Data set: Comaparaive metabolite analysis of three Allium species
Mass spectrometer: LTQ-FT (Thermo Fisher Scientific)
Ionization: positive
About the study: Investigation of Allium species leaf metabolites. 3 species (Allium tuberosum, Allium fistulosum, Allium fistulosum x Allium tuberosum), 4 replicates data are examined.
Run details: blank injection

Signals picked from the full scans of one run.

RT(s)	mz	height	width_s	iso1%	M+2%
1145	380.022	1.4e4	50	-	-
1145	614.265	1.3e4	9	-	-
1145	242.074	1.1e4	27	-	-
1147	359.750	1.5e4	17	-	-
1147	376.032	1.3e4	101	-	-
1147	810.345	7.8e3	12	-	-
1149	419.190	1.8e4	19	-	-
1150	241.075	4.5e4	14	-	-
1150	389.111	1.3e4	14	-	-
1152	142.097	3.9e4	17	-	-
1152	223.064	1.4e4	17	-	-
1154	315.093	3.0e4	32	-	-
1154	249.206	2.6e4	14	-	-
1154	460.033	2.6e4	19	-	-
1154	818.911	1.6e4	17	-	-
1157	578.310	1.3e4	19	-	-
1157	243.071	1.2e4	26	-	-
1157	306.992	1.1e4	99	-	-
1159	227.983	2.0e4	7	-	-
1159	182.985	1.0e4	32	-	-
1159	378.029	8.6e3	33	-	-
1161	359.744	1.5e4	24	-	-
1162	224.186	2.2e4	51	-	-
1162	1146.749	1.8e4	230	-	-
1162	538.147	1.7e4	10	-	-
1162	215.848	1.4e4	12	-	-
1162	614.266	1.4e4	10	-	-
1162	324.207	9.2e3	14	-	-
1164	266.232	4.9e4	73	-	-
1168	236.164	1.8e4	29	-	-
1169	539.628	1.5e4	12	-	-
1169	269.809	1.2e4	14	-	-
1171	227.983	2.6e4	31	-	-
1171	810.891	1.9e4	17	-	-
1171	306.992	1.1e4	14	-	-
1173	294.264	1.8e4	65	-	-
1173	1147.753	1.4e4	10	-	-
1174	378.042	1.3e4	43	-	-
1178	359.748	1.5e4	17	-	-
1178	539.146	1.2e4	19	-	-
1178	656.225	1.2e4	14	-	-
1178	610.210	5.7e3	10	-	-
1180	614.266	1.4e4	17	-	-
1181	142.097	4.5e4	46	-	-
1181	539.619	1.8e4	91	-	-
1181	681.589	1.4e4	10	-	-
1181	199.988	1.1e4	16	-	-
1183	538.148	1.7e4	118	-	-
1183	531.945	1.2e4	37	-	-
1185	241.074	5.0e4	31	-	-
1185	143.118	1.1e4	12	-	-
1186	236.164	2.3e4	107	-	-
1186	628.212	1.2e4	24	-	-
1188	195.088	2.7e4	98	-	-
1188	324.206	9.8e3	10	-	-
1190	613.932	2.2e4	17	-	-
1190	239.212	1.2e4	15	-	-
1190	223.064	1.1e4	13	-	-
1192	552.063	1.8e4	41	-	-
1192	277.191	9.3e3	15	-	-
1193	812.417	2.5e4	50	-	-
1193	818.911	1.3e4	25	-	-
1193	612.165	1.2e4	25	-	-
1193	609.240	1.0e4	15	-	-
1195	249.206	3.1e4	47	-	-
1195	481.155	1.2e4	15	-	-
1196	142.097	4.5e4	13	-	-
1198	227.983	2.9e4	28	-	-
1198	269.811	1.8e4	54	-	-
1198	376.032	1.4e4	43	-	-
1198	378.029	9.8e3	26	-	-
1200	241.075	3.0e4	10	-	-
1200	391.284	2.1e4	37	-	-
1201	333.103	1.4e4	22	-	-
1203	222.016	1.2e4	7	-	-
1205	377.042	3.4e4	7	-	-
1205	227.983	3.0e4	52	-	-
1206	540.946	2.8e4	11	-	-
1206	308.002	1.4e4	13	-	-
1206	681.594	1.4e4	8	-	-
1208	306.996	1.3e4	25	-	-
1208	613.163	1.2e4	52	-	-
1210	381.035	2.5e4	75	-	-
1210	394.367	1.2e4	16	-	-
1211	539.620	2.0e4	110	-	-
1211	818.411	1.7e4	18	-	-
1211	810.948	1.5e4	55	-	-
1211	199.988	9.0e3	25	-	-
1213	305.003	1.0e4	31	-	-
1214	1147.754	1.5e4	22	-	-
1218	531.944	1.2e4	12	-	-
1219	539.609	1.5e4	18	-	-
1219	380.022	1.0e4	60	-	-
1221	308.996	1.7e4	22	-	-
1221	382.029	1.3e4	18	-	-
1224	190.072	1.0e4	13	-	-
1226	610.293	2.3e4	17	-	-
1226	198.185	1.5e4	34	-	-
1228	142.097	4.5e4	10	-	-
1228	359.743	1.9e4	30	-	-
